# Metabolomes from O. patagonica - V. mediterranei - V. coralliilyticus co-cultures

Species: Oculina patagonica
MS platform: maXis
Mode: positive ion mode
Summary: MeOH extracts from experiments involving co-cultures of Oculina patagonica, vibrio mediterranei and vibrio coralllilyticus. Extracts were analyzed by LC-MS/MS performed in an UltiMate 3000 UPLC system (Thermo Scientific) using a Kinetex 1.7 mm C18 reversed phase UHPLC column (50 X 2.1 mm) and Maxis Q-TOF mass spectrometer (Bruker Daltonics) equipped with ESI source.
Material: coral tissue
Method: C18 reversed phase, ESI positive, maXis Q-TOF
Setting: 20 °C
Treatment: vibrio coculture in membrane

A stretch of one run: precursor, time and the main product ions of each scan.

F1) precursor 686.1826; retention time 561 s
149.046[1598]
223.064[8447]
224.065[940]
225.042[2217]
227.035[732]
268.999[1108]
281.049[3740]
282.054[1182]
283.045[1874]
285.012[1471]
286.009[846]
299.061[5469]
300.057[792]
341.023[880]
355.071[10000]
356.071[3298]
357.070[1833]
359.027[3069]
359.080[718]
371.097[1471]
429.095[1954]
431.079[1068]

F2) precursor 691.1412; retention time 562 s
147.999[814]
163.117[463]
225.036[653]
282.255[451]
285.017[724]
301.059[1550]
347.375[445]
355.062[962]
357.070[1942]
357.231[469]
358.061[558]
359.025[481]
359.079[665]
361.022[701]
362.235[695]
367.960[511]
375.072[576]
409.214[891]
410.249[713]
410.324[689]
689.446[522]
691.135[10000]

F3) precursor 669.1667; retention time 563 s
126.018[1595]
157.049[1343]
207.034[1449]
209.127[1410]
223.070[3857]
225.058[2473]
261.222[1356]
268.004[1556]
281.046[3032]
285.015[1595]
299.068[4548]
300.084[1423]
301.058[3152]
344.993[1476]
355.072[10000]
356.078[3896]
357.085[2313]
359.066[1329]
429.087[1410]
553.079[1410]
622.030[1676]
666.562[1516]

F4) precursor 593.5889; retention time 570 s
195.917[881]
217.111[930]
234.166[995]
255.970[538]
268.161[1533]
283.701[865]
300.075[1533]
309.322[2430]
310.313[10000]
311.293[914]
311.317[3213]
314.982[636]
327.338[3296]
328.326[1958]
339.369[1648]
348.279[1305]
353.270[587]
355.066[1436]
423.212[1109]
424.968[800]
433.294[930]
577.320[1158]

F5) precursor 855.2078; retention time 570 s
147.056[1929]
147.073[2925]
223.059[6576]
281.053[1929]
285.007[4855]
299.070[5078]
300.069[3246]
302.067[1849]
341.010[2090]
341.047[1864]
346.982[1977]
355.071[10000]
356.075[4277]
357.065[6335]
358.065[3535]
359.030[3198]
360.016[2379]
361.034[3439]
373.075[2057]
429.085[2298]
430.104[1912]
431.088[3843]

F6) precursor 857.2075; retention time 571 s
137.068[764]
159.991[789]
217.107[696]
223.063[713]
227.035[822]
337.043[654]
355.076[1812]
355.125[671]
356.094[595]
357.058[856]
361.035[1283]
372.094[889]
423.134[595]
449.096[595]
519.250[755]
603.034[830]
629.466[638]
677.438[1417]
691.420[612]
692.433[705]
855.209[10000]
857.209[7515]

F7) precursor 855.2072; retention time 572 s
225.063[1755]
240.101[1058]
242.091[1102]
267.000[1821]
271.115[916]
281.048[1134]
284.012[1036]
285.003[1375]
299.058[1549]
301.016[1025]
355.070[4058]
356.073[1636]
357.070[2749]
357.226[927]
359.042[970]
371.096[1243]
373.085[1592]
374.107[916]
431.092[1080]
482.051[1058]
769.374[981]
855.208[10000]

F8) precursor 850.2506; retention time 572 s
147.070[851]
188.909[681]
209.034[667]
223.069[1532]
242.804[708]
266.999[667]
281.053[1123]
285.009[2322]
299.067[1130]
300.064[837]
341.017[1892]
355.070[10000]
356.080[1572]
357.069[1260]
358.065[749]
359.025[3103]
371.102[1137]
372.097[715]
373.080[687]
415.033[756]
429.093[2063]
445.126[1130]

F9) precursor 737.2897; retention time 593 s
173.155[1473]
228.874[1556]
242.134[1307]
299.119[1328]
303.225[1536]
323.977[1598]
401.140[1432]
452.239[1349]
454.205[1639]
457.280[1702]
458.267[1328]
514.052[1743]
516.441[1577]
561.022[1204]
563.497[1328]
569.381[10000]
570.373[3506]
581.424[1411]
606.961[1432]
733.517[1453]
735.448[3113]
735.506[2220]

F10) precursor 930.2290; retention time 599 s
121.959[884]
223.055[933]
281.046[898]
300.063[2019]
301.058[1323]
335.100[759]
341.020[1344]
343.011[1114]
355.068[2290]
356.072[2144]
357.069[5117]
359.026[1045]
359.070[898]
360.030[808]
361.035[787]
371.095[1267]
372.097[1602]
429.086[1121]
430.081[891]
431.080[1957]
432.090[982]
930.231[10000]

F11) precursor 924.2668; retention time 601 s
114.095[804]
149.049[965]
225.040[2338]
239.097[754]
266.995[1237]
281.053[1051]
282.053[823]
283.042[1014]
285.012[1212]
299.070[2461]
300.060[1064]
341.020[3530]
342.026[922]
355.072[10000]
356.071[4688]
357.071[2715]
359.032[3691]
371.105[3582]
372.105[2047]
429.093[1460]
431.088[853]
785.523[798]

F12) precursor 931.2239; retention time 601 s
225.059[1321]
239.888[1472]
283.044[1388]
285.013[1237]
300.051[1338]
341.039[1254]
345.917[1254]
355.062[1873]
357.069[1873]
358.064[2324]
361.025[1171]
373.087[1137]
429.092[1338]
445.103[1755]
504.976[1154]
569.943[1321]
763.450[1154]
847.034[1171]
849.549[1840]
929.160[1990]
929.215[10000]
931.218[7510]

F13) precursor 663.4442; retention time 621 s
135.968[936]
184.890[788]
214.984[768]
216.920[759]
227.067[1123]
284.121[1054]
383.144[690]
384.153[690]
406.210[798]
439.215[2681]
440.212[1616]
495.268[10000]
495.680[1517]
496.272[3694]
507.032[690]
509.982[690]
551.340[3862]
552.339[1862]
607.409[2020]
608.388[1370]
609.378[778]
660.489[749]

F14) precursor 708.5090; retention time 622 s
216.059[432]
294.165[432]
439.200[1225]
495.267[6523]
496.260[3184]
496.289[3040]
496.428[518]
551.249[608]
551.328[10000]
552.311[2534]
552.354[3530]
553.312[1108]
553.351[693]
607.235[513]
607.392[9390]
608.383[4895]
609.391[748]
609.448[459]
663.446[4624]
664.432[2305]
664.483[1581]
665.477[1539]

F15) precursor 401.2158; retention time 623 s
115.957[3450]
116.971[2095]
117.961[3818]
130.951[1683]
177.112[1622]
209.968[2218]
247.098[1992]
248.060[2053]
263.065[1848]
274.108[1992]
296.858[1992]
326.657[1951]
340.963[2465]
345.161[1622]
345.657[2218]
352.678[10000]
353.192[5010]
353.685[4785]
353.920[1909]
354.172[2710]
354.663[1643]
399.297[2690]

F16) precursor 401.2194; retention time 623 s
103.942[1965]
116.968[2482]
117.953[2080]
119.956[1334]
126.966[1349]
135.966[1693]
152.963[1421]
167.997[1636]
227.920[1521]
234.071[1721]
264.106[1564]
288.932[1951]
291.945[1421]
316.975[1377]
325.946[1506]
327.026[1306]
328.987[1995]
329.982[1306]
344.865[1377]
345.145[1406]
352.677[10000]
353.673[1492]

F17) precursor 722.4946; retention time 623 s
439.193[461]
495.263[2014]
496.277[640]
551.322[1743]
552.324[726]
607.387[1816]
608.390[505]
663.431[453]
664.454[536]
685.432[10000]

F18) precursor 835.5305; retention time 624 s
173.077[10000]
174.076[958]
175.038[980]
175.095[690]
241.073[713]
253.066[724]
299.054[757]
312.977[835]
359.091[902]
395.183[936]
414.123[679]
415.047[847]
445.051[690]
511.178[713]
667.358[1102]
681.299[746]
685.441[1837]
685.949[1214]
687.446[790]
699.337[746]
753.365[746]
756.348[779]

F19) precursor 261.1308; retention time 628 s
143.975[1129]
154.983[625]
176.853[515]
178.976[965]
185.962[406]
198.998[647]
203.015[493]
217.057[351]
230.862[1107]
259.180[548]
261.133[10000]

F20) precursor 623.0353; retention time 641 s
123.038[2476]
149.095[3166]
173.080[3102]
212.921[2821]
233.897[2789]
242.000[2476]
250.911[2602]
261.140[3133]
289.947[3918]
329.088[2507]
356.951[2507]
413.971[6550]
415.961[2507]
455.999[4199]
457.979[3353]
475.988[4482]
477.981[3573]
540.020[10000]
550.982[2476]
558.007[7585]
602.032[2821]
621.414[2476]

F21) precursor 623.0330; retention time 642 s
158.960[1486]
176.064[1336]
182.977[1469]
185.918[1436]
198.033[1754]
226.960[1937]
248.981[1502]
311.947[1370]
379.190[1269]
393.972[3406]
411.973[1469]
413.982[1920]
415.968[2823]
475.984[1937]
476.899[1820]
477.986[6295]
539.995[7900]
558.005[2522]
558.044[1787]
559.013[2020]
621.377[2354]
623.038[10000]

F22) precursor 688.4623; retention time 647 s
153.053[1770]
171.101[1649]
176.066[1392]
217.100[1340]
247.027[1666]
282.060[1460]
349.286[1443]
350.013[1753]
354.999[1272]
359.021[1700]
395.819[1375]
406.201[10000]
407.206[1323]
408.211[1392]
444.049[1255]
626.959[1855]
667.990[2217]
685.429[2113]
686.122[1821]
686.442[2045]
686.795[5981]
688.459[2217]

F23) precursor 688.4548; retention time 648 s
126.045[1876]
241.108[1225]
267.994[1179]
268.999[1163]
313.013[1504]
348.992[1302]
383.015[1333]
406.169[3008]
406.204[10000]
407.198[1365]
430.099[1240]
533.009[1194]
542.025[1179]
621.404[1550]
631.999[1225]
649.022[1504]
650.057[1287]
685.433[2140]
686.092[1613]
686.442[2822]
686.779[1488]
686.818[1271]

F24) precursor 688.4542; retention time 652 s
133.971[1284]
154.983[1188]
165.067[2183]
170.961[1670]
204.991[1188]
226.945[1172]
230.975[1381]
246.870[1204]
256.974[1188]
406.204[10000]
407.209[1252]
409.184[1172]
434.239[1284]
482.998[1300]
545.454[1332]
563.062[1702]
621.420[2776]
645.029[1155]
649.042[1188]
685.449[1140]
686.444[1733]
688.449[2888]

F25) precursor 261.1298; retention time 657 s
150.116[867]
156.081[986]
174.956[499]
192.841[972]
202.866[1012]
230.125[801]
261.131[10000]

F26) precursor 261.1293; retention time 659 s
115.964[1279]
161.093[1141]
174.105[1307]
181.085[1015]
192.874[417]
228.886[876]
233.905[723]
249.057[709]
253.908[779]
259.115[848]
259.180[1071]
261.130[10000]

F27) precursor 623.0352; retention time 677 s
115.966[4543]
119.952[2490]
184.977[3883]
232.999[3041]
241.038[2931]
256.953[2527]
343.098[3186]
360.931[3554]
378.980[2968]
395.968[2711]
423.159[4176]
475.977[4358]
477.993[3627]
478.979[2821]
494.233[2711]
540.025[6775]
541.025[2784]
562.239[2601]
605.009[2490]
621.367[2674]
621.420[3956]
623.029[10000]

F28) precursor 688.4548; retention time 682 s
148.007[1411]
172.034[1189]
332.109[1471]
391.001[1144]
402.134[1025]
406.201[10000]
407.209[1678]
408.037[1010]
408.193[1396]
417.001[1322]
429.297[1427]
455.029[1159]
476.977[1025]
482.430[1025]
555.001[1100]
621.170[1159]
623.033[1442]
653.911[1278]
684.952[1605]
685.422[1500]
686.440[2913]
688.461[6699]

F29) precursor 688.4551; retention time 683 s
98.938[842]
107.965[1277]
109.069[1128]
184.889[1019]
261.030[1305]
261.134[1168]
281.004[1046]
300.137[978]
315.020[842]
319.099[910]
391.823[951]
406.200[10000]
407.200[2445]
408.197[2827]
464.971[951]
550.998[938]
602.065[897]
626.996[1372]
640.006[910]
685.431[1671]
686.460[1019]
688.459[5176]

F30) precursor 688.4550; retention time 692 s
200.946[729]
209.006[682]
236.999[542]
247.037[981]
281.956[795]
282.043[767]
295.081[561]
320.104[682]
397.052[617]
404.175[551]
406.192[10000]
406.238[598]
407.200[2308]
408.185[692]
434.226[580]
480.962[580]
482.013[598]
485.271[710]
640.965[551]
685.423[1094]
686.435[906]
688.445[2524]

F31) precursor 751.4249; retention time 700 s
156.980[1186]
157.083[1401]
158.960[2203]
166.157[982]
202.035[803]
217.936[826]
245.029[803]
263.189[850]
269.034[850]
301.050[1066]
447.971[767]
537.085[767]
545.092[803]
639.983[803]
681.287[922]
692.295[862]
709.372[10000]
710.358[3269]
711.385[2947]
712.369[1114]
749.229[754]
749.455[1317]

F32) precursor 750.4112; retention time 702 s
106.965[1198]
158.965[925]
189.052[1081]
200.944[1016]
238.993[950]
240.984[847]
241.041[964]
271.930[1107]
312.951[925]
452.230[925]
457.867[1302]
470.300[847]
475.986[898]
493.946[898]
615.001[1107]
659.619[938]
682.272[977]
709.380[10000]
710.385[4324]
711.393[2566]
712.397[2330]
747.291[1042]

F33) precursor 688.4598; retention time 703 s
107.970[1309]
217.095[1199]
226.954[1293]
252.972[1417]
261.098[1090]
266.036[1542]
267.025[1277]
364.913[1215]
377.000[1542]
397.026[1059]
406.194[10000]
407.194[2025]
407.226[3474]
408.202[1479]
434.232[1387]
446.902[1044]
553.035[1230]
554.943[1090]
588.489[1044]
643.442[1044]
645.066[1184]
686.434[1993]

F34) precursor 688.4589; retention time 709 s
184.885[808]
197.023[696]
226.958[977]
242.949[853]
277.963[1055]
308.954[797]
317.918[954]
320.205[1223]
406.195[10000]
407.201[3164]
413.194[1077]
423.217[729]
430.216[718]
482.994[977]
486.463[797]
496.988[887]
588.967[853]
605.982[729]
646.273[718]
658.605[1021]
685.439[1033]
686.423[875]

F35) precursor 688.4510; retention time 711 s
162.997[1989]
175.026[1948]
195.954[1497]
205.963[1456]
244.998[2205]
280.994[1654]
281.131[1181]
284.968[2362]
372.963[1339]
406.201[10000]
407.205[6772]
410.193[1279]
414.987[2028]
416.969[1102]
423.193[1221]
548.976[1614]
619.466[1456]
628.475[1102]
639.970[1594]
644.048[1359]
685.465[1142]
688.458[9097]

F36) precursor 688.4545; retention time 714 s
106.965[1899]
115.957[1240]
159.974[1208]
202.096[1538]
213.009[1350]
217.104[1774]
238.973[1586]
245.009[1398]
255.027[1256]
306.978[1177]
316.976[1570]
377.893[1161]
405.045[1696]
406.148[2245]
406.192[10000]
407.193[2637]
409.151[1318]
432.216[2637]
619.495[1350]
630.436[1240]
672.554[1256]
685.404[1821]

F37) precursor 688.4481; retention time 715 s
143.008[848]
177.059[1174]
179.976[1400]
226.953[1825]
243.940[1047]
268.963[1230]
284.020[1202]
299.125[877]
301.216[1344]
384.999[905]
406.204[10000]
407.208[2178]
412.985[948]
436.162[1089]
508.961[1259]
619.010[1004]
621.422[1004]
627.529[905]
629.489[933]
649.996[1061]
671.804[1357]
688.443[4314]

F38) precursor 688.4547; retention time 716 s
107.975[1223]
158.971[1335]
169.031[1010]
224.984[741]
228.971[752]
228.999[819]
229.068[752]
246.068[1100]
255.067[920]
272.968[875]
287.871[729]
385.047[718]
404.980[1190]
406.200[10000]
406.242[2334]
407.227[1156]
408.197[775]
434.265[1761]
435.211[752]
454.968[729]
686.485[898]
688.454[5049]

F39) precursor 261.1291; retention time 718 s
133.976[570]
184.088[512]
217.111[895]
261.130[10000]

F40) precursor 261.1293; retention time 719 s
101.068[9106]
116.970[6533]
134.094[7523]
185.884[6731]
202.853[9604]
227.121[8416]
228.896[10000]

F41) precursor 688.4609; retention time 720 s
104.002[1505]
107.956[1505]
147.990[1622]
166.036[1538]
216.926[1171]
217.095[1053]
231.002[1472]
312.944[1237]
350.968[1321]
379.972[1438]
406.195[10000]
407.200[2358]
408.192[2474]
409.171[1522]
423.049[1355]
434.223[1020]
436.965[1154]
449.198[986]
554.101[1254]
625.313[1020]
628.466[1522]
685.443[2157]

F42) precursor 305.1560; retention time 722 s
127.887[795]
154.076[899]
201.886[1033]
210.133[341]
261.029[620]
305.155[10000]

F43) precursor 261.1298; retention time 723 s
128.072[7967]
154.976[5507]
178.107[5507]
206.125[4660]
207.136[6861]
220.162[6440]
245.072[5000]
259.116[10000]
259.145[5933]

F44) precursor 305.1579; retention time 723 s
135.934[709]
163.089[976]
168.995[682]
191.990[1230]
263.135[896]
303.162[1203]
305.159[10000]

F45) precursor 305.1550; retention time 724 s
217.112[8865]
246.890[3610]
248.148[10000]
285.158[9175]
303.161[5465]

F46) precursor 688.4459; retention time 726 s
148.005[1317]
183.971[823]
235.139[775]
243.151[775]
288.958[939]
290.956[823]
337.119[745]
406.105[823]
406.204[10000]
407.170[1094]
407.223[3398]
408.196[745]
433.214[726]
480.775[745]
493.157[755]
504.100[735]
535.352[765]
559.464[775]
592.015[891]
599.319[755]
627.444[784]
685.362[842]

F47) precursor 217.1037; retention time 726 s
95.078[715]
118.960[680]
123.082[549]
158.083[488]
159.088[846]
162.126[1011]
163.953[732]
172.106[288]
175.114[663]
188.138[497]
217.103[10000]

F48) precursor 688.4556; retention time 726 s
148.000[725]
202.052[780]
240.971[1022]
298.931[1011]
320.944[1077]
351.934[824]
354.864[747]
385.221[802]
406.183[8813]
406.206[10000]
407.203[3933]
408.181[1945]
409.734[890]
410.211[813]
415.078[802]
432.229[1296]
435.126[736]
559.177[1132]
561.213[758]
632.452[978]
686.456[780]
688.448[6035]

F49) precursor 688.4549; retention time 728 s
126.030[409]
139.071[626]
158.963[464]
217.111[545]
228.152[409]
243.945[419]
406.201[10000]
406.296[419]
406.330[545]
407.204[3191]
408.176[580]
408.208[979]
432.199[828]

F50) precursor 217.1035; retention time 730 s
136.096[377]
159.091[847]
161.103[432]
162.083[690]
174.074[460]
176.124[533]
202.136[451]
217.103[10000]

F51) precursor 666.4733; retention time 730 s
99.043[641]
147.967[943]
147.999[10000]
149.997[804]
211.086[703]
223.872[688]
367.203[641]
384.214[9492]
385.220[1840]
386.205[997]
402.212[920]
407.196[1337]
410.255[626]
412.244[904]
540.502[618]
541.442[1136]
541.476[904]
542.468[673]
662.404[634]
663.497[904]
664.430[1059]
666.483[680]

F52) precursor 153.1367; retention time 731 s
96.080[2529]
108.065[1453]
110.049[956]
110.092[1598]
126.107[847]
135.097[1102]
137.105[1102]
153.135[10000]

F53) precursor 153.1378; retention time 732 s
99.087[958]
108.073[1042]
109.059[833]
111.091[687]
112.071[833]
125.113[719]
136.082[729]
151.124[1177]
153.137[10000]

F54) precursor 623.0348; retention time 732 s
105.987[1109]
158.971[1517]
208.959[1376]
226.954[6101]
227.961[1097]
284.818[1330]
331.942[1307]
336.942[1190]
393.968[1808]
395.976[1190]
415.959[2729]
455.973[1575]
475.938[1774]
475.979[2986]
477.980[3220]
478.963[1388]
540.014[7211]
541.025[1353]
558.018[2461]
559.030[1738]
621.422[2719]
623.036[10000]

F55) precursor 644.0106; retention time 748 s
97.967[562]
97.992[828]
214.911[765]
230.892[984]
232.930[648]
248.896[1757]
250.934[547]
259.834[570]
279.941[554]
282.883[523]
305.941[578]
319.800[554]
334.844[523]
347.838[843]
348.824[531]
362.895[687]
490.730[547]
512.186[586]
519.219[531]
563.012[679]
592.599[578]
644.016[10000]

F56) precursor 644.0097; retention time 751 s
174.902[1010]
188.918[1479]
214.926[3740]
217.079[953]
228.865[1281]
231.891[1422]
246.858[995]
250.934[1309]
318.799[1096]
318.877[1209]
324.924[1593]
331.266[1337]
352.991[1180]
356.818[1038]
380.257[1779]
382.324[1138]
387.751[981]
438.691[1266]
545.378[981]
564.702[1081]
592.770[967]
644.013[10000]

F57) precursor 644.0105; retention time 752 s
188.916[4699]
194.892[4310]
202.863[5469]
214.921[3980]
230.893[4367]
246.879[3868]
250.019[7186]
263.258[4476]
302.705[3814]
302.816[9062]
310.992[5638]
314.888[3868]
362.902[3759]
429.958[5087]
494.680[10000]
506.673[5469]
523.232[4531]
542.941[5250]
546.039[3814]
571.034[5027]
574.984[6079]
623.027[4422]

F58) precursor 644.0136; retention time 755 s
157.025[924]
214.924[776]
230.889[1395]
232.929[933]
246.833[933]
248.896[1456]
266.911[968]
318.777[637]
341.223[706]
345.189[767]
396.681[750]
416.798[671]
417.802[950]
421.735[750]
489.011[1307]
496.766[767]
500.702[785]
533.367[680]
562.016[907]
634.529[828]
635.951[793]
644.013[10000]

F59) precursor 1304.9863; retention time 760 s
230.891[822]
240.866[1194]
396.970[811]
453.733[887]
593.998[942]
622.033[1687]
623.007[613]
624.035[635]
683.958[1566]
684.997[712]
685.955[876]
698.942[854]
701.962[10000]
702.909[975]
702.968[2289]
703.955[3230]
705.975[1096]
711.962[3318]
712.962[723]
713.957[1818]
731.908[778]
1170.851[712]

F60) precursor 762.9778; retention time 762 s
192.942[1108]
289.926[1628]
350.892[1108]
430.745[988]
477.992[1095]
508.471[1121]
537.995[1161]
544.008[1108]
593.324[1522]
602.024[4192]
622.029[1401]
659.085[1455]
677.965[10000]
693.154[1388]
693.941[1148]
695.970[2404]
705.965[1442]
713.992[1509]
721.945[1976]
739.949[1055]
739.992[1014]
749.015[1241]
